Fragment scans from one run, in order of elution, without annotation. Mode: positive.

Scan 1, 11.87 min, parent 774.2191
117.097=0.432
157.128=0.375
175.138=0.318
186.132=0.257
366.234=0.252
380.251=0.348
395.259=0.381
409.266=0.322
419.268=0.329
424.277=0.497
447.294=0.335
453.299=0.443
467.312=0.347
482.318=0.531
496.330=0.371
511.337=0.411
511.842=0.274
525.356=0.315
540.364=0.430
563.384=0.261
679.462=0.441
709.468=0.282
725.497=1.000
725.839=0.824
726.165=0.770
726.506=0.283
737.506=0.377
767.517=0.311

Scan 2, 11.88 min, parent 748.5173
725.390=0.033
725.502=1.000
725.835=0.997
725.974=0.025
726.066=0.023
726.172=0.456
726.343=0.025
726.430=0.024
726.503=0.312
726.838=0.139
727.173=0.022
727.521=0.028
744.497=0.025
744.755=0.022
744.846=0.272
744.957=0.024
745.183=0.397
745.515=0.392
745.852=0.218
746.186=0.065
746.266=0.022
746.511=0.038

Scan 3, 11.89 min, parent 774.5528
99.085=0.312
117.096=0.618
175.139=0.391
366.233=0.355
380.251=0.286
389.250=0.315
395.256=0.443
409.271=0.529
419.266=0.342
424.270=0.336
424.780=0.338
438.290=0.528
447.294=0.283
453.299=0.353
467.314=0.331
482.315=0.423
496.334=0.380
511.338=0.522
511.843=0.284
569.384=0.278
583.396=0.286
621.423=0.295
679.464=0.365
709.468=0.326
725.496=1.000
725.834=0.963
726.174=0.570
737.500=0.418

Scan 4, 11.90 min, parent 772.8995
157.126=0.381
172.112=0.361
175.136=0.464
226.956=0.494
233.179=0.382
389.258=0.471
409.270=0.506
419.266=0.419
424.278=0.414
438.288=0.356
447.298=0.422
453.293=0.591
467.312=0.406
477.301=0.362
482.315=0.474
496.335=0.356
505.337=0.361
511.340=0.416
540.860=0.359
554.378=0.384
563.376=0.349
651.432=0.362
725.506=1.000
725.837=0.928
726.171=0.709
726.497=0.386
737.501=0.416
767.516=0.478

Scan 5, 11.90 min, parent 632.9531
90.980=0.282
158.968=0.639
163.003=0.273
226.960=1.000
359.220=0.206
380.244=0.189
395.260=0.333
403.260=0.219
409.265=0.224
417.265=0.267
433.282=0.191
438.294=0.286
447.295=0.187
453.297=0.228
460.305=0.320
467.316=0.267
468.306=0.256
482.316=0.194
511.841=0.196
518.347=0.228
522.349=0.185
525.860=0.206
533.361=0.202
554.380=0.215
569.382=0.256
583.408=0.228
625.511=0.181
631.408=0.845

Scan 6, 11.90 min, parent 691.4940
87.049=0.408
99.086=0.304
117.094=0.447
157.128=0.559
175.138=0.564
371.243=0.450
388.248=0.525
403.252=0.324
409.269=0.628
431.282=0.452
438.284=0.413
439.280=0.547
446.297=0.464
467.303=0.419
468.307=0.355
496.333=0.511
554.377=0.486
554.877=0.363
555.378=0.302
577.876=0.313
583.388=0.489
671.206=0.318
678.461=0.542
688.472=0.609
688.969=0.709
689.212=1.000
689.467=0.497
689.716=0.562

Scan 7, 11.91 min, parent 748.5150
117.097=0.026
226.955=0.039
409.274=0.025
703.719=0.024
703.963=0.020
706.473=0.022
725.502=0.870
725.835=1.000
725.948=0.023
726.170=0.626
726.505=0.340
726.836=0.109
727.174=0.052
728.995=0.021
729.493=0.023
744.510=0.045
744.845=0.519
745.180=0.803
745.295=0.031
745.517=0.626
745.853=0.250
745.985=0.021
746.186=0.078
746.516=0.055

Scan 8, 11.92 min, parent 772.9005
117.095=0.866
175.136=0.335
186.129=0.426
226.956=0.329
233.179=0.433
366.233=0.418
419.266=0.400
424.277=0.474
438.292=0.428
438.790=0.331
447.295=0.535
453.297=0.393
460.306=0.313
477.310=0.307
482.316=0.358
496.330=0.358
525.356=0.407
540.360=0.305
569.382=0.316
569.885=0.340
621.423=0.362
679.467=0.421
709.478=0.384
725.504=0.508
725.838=1.000
726.166=0.540
737.496=0.385
767.519=0.517

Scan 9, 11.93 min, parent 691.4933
117.096=0.923
133.091=0.498
151.092=0.435
175.138=0.670
226.958=0.417
380.251=0.425
389.251=0.442
409.269=0.470
439.273=0.425
447.293=0.849
467.314=1.000
475.312=0.502
482.832=0.470
490.316=0.593
496.334=0.477
497.337=0.579
505.337=0.470
511.333=0.442
525.354=0.453
525.849=0.541
554.875=0.417
563.377=0.446
621.433=0.446
656.197=0.417
670.962=0.604
689.207=0.856
689.463=0.877
689.709=0.653

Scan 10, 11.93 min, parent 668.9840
117.095=0.078
158.969=0.110
175.140=0.074
226.956=0.167
347.202=0.072
389.250=0.080
438.292=0.074
447.296=0.072
467.313=0.093
496.839=0.065
525.856=0.064
533.358=0.066
554.373=0.069
562.377=0.077
583.400=0.080
591.405=0.061
613.416=0.066
621.414=0.081
641.438=0.070
651.431=0.067
656.445=0.091
665.957=0.511
666.208=0.566
666.457=0.600
666.709=0.434
666.950=0.652
667.199=1.000
667.446=0.816

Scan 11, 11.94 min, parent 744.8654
87.048=0.099
99.087=0.117
117.095=0.100
175.135=0.117
380.251=0.112
380.748=0.080
409.269=0.254
438.292=0.220
447.298=0.179
467.312=0.134
467.812=0.102
496.328=0.131
496.837=0.084
505.336=0.118
525.349=0.139
554.374=0.120
563.374=0.127
621.417=0.105
679.463=0.136
703.725=0.083
725.503=0.847
725.835=1.000
726.168=0.489
726.507=0.270
726.840=0.091
737.501=0.152
741.176=0.259
741.512=0.113

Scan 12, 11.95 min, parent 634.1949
90.983=0.234
117.096=0.339
157.126=0.226
158.968=0.540
226.956=1.000
359.220=0.204
380.251=0.302
389.253=0.382
403.247=0.208
409.275=0.227
431.277=0.222
438.287=0.398
467.315=0.313
467.816=0.190
482.315=0.224
489.321=0.242
491.322=0.201
496.334=0.538
505.339=0.220
533.345=0.220
548.357=0.307
554.369=0.366
576.390=0.201
577.381=0.345
605.919=0.210
607.401=0.213
621.431=0.227
631.404=0.563

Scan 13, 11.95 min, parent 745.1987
117.095=0.116
175.138=0.121
186.129=0.137
351.229=0.150
380.250=0.239
389.253=0.150
409.270=0.183
438.293=0.243
438.791=0.151
447.296=0.175
467.312=0.215
467.816=0.109
496.334=0.225
496.835=0.118
505.334=0.188
525.355=0.189
554.376=0.107
563.377=0.151
621.418=0.167
679.467=0.185
725.501=0.892
725.840=1.000
726.169=0.622
726.510=0.271
737.506=0.211
738.509=0.131
741.509=0.126
741.852=0.097

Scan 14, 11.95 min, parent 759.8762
99.086=0.453
117.094=0.554
157.123=0.391
175.136=0.403
186.127=0.424
375.238=0.391
389.254=0.459
402.262=0.604
409.269=0.443
431.282=0.668
433.281=0.459
438.290=0.732
447.297=0.399
460.306=1.000
489.324=0.538
496.333=0.430
505.340=0.587
518.343=0.612
525.359=0.423
554.373=0.418
563.378=0.547
607.413=0.460
621.421=0.402
679.467=0.533
723.490=0.471
737.502=0.392
740.845=0.403
757.005=0.433

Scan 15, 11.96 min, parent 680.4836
133.091=0.281
175.135=0.234
177.118=0.230
417.263=0.278
432.275=0.267
438.792=0.265
439.284=0.227
446.288=0.239
447.291=0.302
468.305=0.265
475.313=0.230
497.323=0.234
504.331=0.309
526.343=0.237
548.358=0.264
555.373=0.272
642.423=0.232
676.967=0.596
677.215=0.740
677.403=0.932
677.467=0.893
677.706=0.542
677.955=0.907
678.205=1.000
678.409=0.383
678.454=0.809
678.709=0.742
678.957=0.239

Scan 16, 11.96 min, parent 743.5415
87.050=0.134
117.097=0.177
175.137=0.124
233.182=0.132
380.246=0.153
389.253=0.202
409.273=0.247
438.293=0.316
438.791=0.118
447.296=0.263
467.314=0.219
467.816=0.126
496.329=0.144
496.839=0.132
505.343=0.199
525.854=0.140
554.376=0.193
563.378=0.193
679.466=0.153
725.498=0.613
725.835=0.525
726.168=0.200
737.510=0.246
740.179=0.508
740.511=1.000
740.845=0.499
741.185=0.226
741.515=0.230

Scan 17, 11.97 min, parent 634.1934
117.095=0.336
133.093=0.283
158.969=0.466
226.954=1.000
377.216=0.235
380.253=0.361
380.750=0.286
388.250=0.251
409.266=0.301
431.281=0.470
438.287=0.345
438.792=0.249
447.301=0.363
461.294=0.217
467.820=0.377
489.325=0.247
490.312=0.294
496.337=0.390
496.836=0.256
505.331=0.244
519.337=0.320
525.354=0.215
547.372=0.311
548.357=0.295
554.385=0.308
577.389=0.374
623.410=0.247
631.406=0.541

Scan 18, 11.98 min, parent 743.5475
87.050=0.235
117.096=0.621
175.137=0.243
186.128=0.364
313.207=0.260
380.249=0.341
389.256=0.418
409.269=0.433
438.289=0.556
438.795=0.381
447.297=0.668
467.313=0.712
467.816=0.319
496.333=0.509
505.336=0.471
525.358=0.272
554.375=0.320
563.378=0.319
621.419=0.356
679.466=0.393
725.502=0.910
725.836=0.845
726.169=0.454
737.507=0.574
740.176=0.659
740.511=1.000
740.849=0.938
741.180=0.598

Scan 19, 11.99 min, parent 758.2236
117.094=0.723
157.126=0.735
175.137=0.498
186.129=0.511
313.207=0.504
373.238=0.500
375.240=0.576
380.249=0.579
402.267=0.636
409.275=0.657
431.282=0.744
433.282=0.587
438.288=0.822
447.299=0.614
460.304=0.708
467.312=0.661
489.327=1.000
496.330=0.625
505.336=0.617
518.342=0.540
525.356=0.816
547.372=0.784
554.382=0.525
563.379=0.612
621.419=0.604
665.447=0.521
723.486=0.551
737.500=0.742

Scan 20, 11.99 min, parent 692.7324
99.085=0.474
117.095=0.923
166.095=0.503
175.138=0.436
226.955=0.727
233.179=0.436
377.221=0.468
409.271=1.000
438.294=0.830
439.790=0.433
446.286=0.477
475.310=0.493
482.826=0.417
496.337=0.974
505.320=0.417
511.340=0.567
519.334=0.455
525.350=0.449
554.376=0.859
555.367=0.657
563.384=0.590
583.900=0.481
584.894=0.542
641.432=0.446
671.963=0.413
679.455=0.583
679.949=0.458
689.451=0.535

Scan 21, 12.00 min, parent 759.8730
117.097=0.660
175.137=0.433
233.178=0.463
375.235=0.563
380.254=0.437
389.255=0.534
402.261=0.481
409.273=0.519
431.281=0.812
438.293=1.000
447.292=0.541
460.303=0.902
467.314=0.869
489.321=0.446
489.822=0.398
491.324=0.437
496.334=0.772
505.338=0.592
518.348=0.574
525.349=0.510
547.365=0.414
547.869=0.405
576.388=0.485
607.406=0.393
621.422=0.591
665.444=0.520
679.471=0.465
723.490=0.470

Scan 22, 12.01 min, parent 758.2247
99.085=0.397
117.096=1.000
186.128=0.378
233.180=0.400
380.249=0.328
402.263=0.423
409.267=0.335
431.285=0.599
433.281=0.587
438.292=0.575
447.293=0.396
460.304=0.516
460.808=0.333
467.308=0.308
489.326=0.561
496.333=0.529
505.339=0.350
518.342=0.333
525.355=0.361
525.859=0.327
547.368=0.358
554.377=0.336
563.379=0.345
607.405=0.391
679.465=0.336
723.488=0.364
737.501=0.368
756.500=0.411

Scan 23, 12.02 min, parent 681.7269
87.050=0.523
99.087=0.595
117.094=1.000
133.091=0.572
157.126=0.568
175.136=0.621
226.955=0.572
366.234=0.541
380.248=0.784
410.252=0.704
438.288=0.617
446.288=0.803
461.292=0.659
475.307=0.682
496.332=0.735
497.323=0.583
504.330=0.697
511.344=0.610
526.344=0.769
533.352=0.810
562.371=0.610
569.371=0.648
584.389=0.564
599.393=0.704
621.413=0.526
678.200=0.678
678.426=0.814
679.461=0.932

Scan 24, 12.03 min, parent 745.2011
117.095=0.668
157.126=0.304
175.137=0.350
186.127=0.439
351.225=0.308
380.249=0.507
389.253=0.556
409.266=1.000
409.769=0.334
438.289=0.864
438.793=0.447
447.292=0.762
467.310=0.874
467.809=0.548
496.330=0.902
496.830=0.339
505.333=0.640
525.350=0.639
525.850=0.417
554.373=0.556
563.376=0.564
612.412=0.325
621.417=0.506
679.458=0.580
725.498=0.430
725.833=0.663
726.161=0.354
737.501=0.629

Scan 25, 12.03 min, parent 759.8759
117.094=0.905
157.126=0.621
175.137=0.548
380.247=0.548
389.252=0.416
402.264=0.652
409.272=0.616
431.283=0.624
431.788=0.536
433.276=0.476
438.292=1.000
438.790=0.418
447.294=0.630
460.305=0.565
460.802=0.441
467.311=0.795
489.324=0.774
491.316=0.553
496.329=0.515
518.341=0.782
525.351=0.527
547.366=0.478
554.370=0.461
563.378=0.610
621.415=0.532
679.457=0.497
723.485=0.527
737.499=0.648

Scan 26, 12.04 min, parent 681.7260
87.051=0.646
89.066=0.895
117.094=0.952
151.088=0.807
216.926=0.865
381.238=0.699
403.252=0.821
417.262=0.829
431.275=0.629
438.288=0.838
463.286=0.677
467.308=0.764
482.315=0.974
490.308=0.703
497.322=0.851
504.324=0.651
525.348=0.807
540.353=0.812
541.843=0.651
555.371=0.742
562.365=0.681
570.367=0.816
576.392=0.637
637.413=0.668
642.431=0.637
664.449=0.659
678.455=1.000
679.450=0.965

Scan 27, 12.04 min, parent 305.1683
91.061=1.000
212.243=0.402
213.243=0.246
303.144=0.916

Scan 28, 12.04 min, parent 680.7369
117.094=0.537
133.090=0.413
175.137=0.561
396.250=0.346
409.261=0.444
410.267=0.358
417.259=0.501
453.295=0.561
467.304=0.377
496.827=0.341
497.319=0.399
511.332=0.346
526.346=0.480
526.852=0.334
527.339=0.403
533.353=0.329
534.341=0.391
540.356=0.403
547.341=0.324
563.369=0.444
650.424=0.339
666.452=0.341
677.211=0.675
677.406=1.000
677.451=0.969
677.706=0.850
677.962=0.565
678.411=0.496

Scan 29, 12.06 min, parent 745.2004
99.085=0.281
117.095=0.476
157.108=0.332
175.137=0.489
233.178=0.276
313.203=0.282
351.226=0.373
380.249=0.621
389.251=0.578
409.268=0.859
409.771=0.321
438.289=0.838
438.793=0.435
447.294=0.579
467.311=1.000
467.812=0.559
496.332=0.694
496.833=0.382
505.336=0.691
525.352=0.625
525.856=0.393
554.372=0.465
563.372=0.409
583.394=0.285
621.417=0.510
679.462=0.699
737.501=0.641
738.509=0.271

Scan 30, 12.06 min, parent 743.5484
117.096=0.774
175.138=0.517
186.127=0.495
233.177=0.350
380.247=0.572
389.253=0.523
409.271=0.889
409.772=0.429
438.290=0.999
438.791=0.463
447.294=1.000
467.309=0.988
467.811=0.440
496.330=0.899
496.833=0.421
505.335=0.800
525.348=0.815
525.852=0.344
554.370=0.377
554.876=0.387
563.377=0.881
583.391=0.393
612.914=0.341
621.414=0.757
679.461=0.778
737.501=0.984
740.245=0.465
740.498=0.740

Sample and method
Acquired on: impact
Run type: pooled QC
Method: LC-MS C18 positive ESI, maXis Impact
MassIVE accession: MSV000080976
